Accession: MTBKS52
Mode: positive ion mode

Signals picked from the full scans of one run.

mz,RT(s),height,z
113.965,432,4.3e1,-
140.009,432,9.1e0,-
112.514,432,8.9e0,-
139.983,433,1.1e1,-
143.040,433,1.3e1,-
156.979,434,3.0e1,-
159.964,435,2.5e1,-
110.019,435,4.6e1,-
112.529,436,8.1e0,-
171.996,438,3.0e1,-
145.928,438,1.5e1,-
303.864,438,1.2e1,-
112.951,438,8.0e0,-
112.514,439,1.3e1,-
223.985,441,1.1e1,-
171.985,441,3.1e1,-
100.511,441,2.3e1,-
100.015,441,7.1e0,-
143.968,442,2.4e1,-
139.020,442,1.2e1,-
142.962,442,8.1e0,-
112.018,442,6.2e1,-
110.019,442,4.9e1,-
101.044,442,1.3e1,-
130.008,443,2.3e1,-
172.018,443,1.6e1,-
159.965,444,2.4e1,-
128.956,446,6.0e1,-
113.027,447,1.0e1,-
101.076,447,7.0e0,-
100.507,447,1.9e1,-
111.523,448,1.9e1,-
140.997,448,1.0e1,-
100.020,448,8.1e0,-
126.964,448,5.5e0,-
141.965,449,6.5e1,-
165.984,451,1.0e1,-
158.008,452,3.5e1,-
147.121,453,1.2e1,-
112.521,453,1.1e1,-
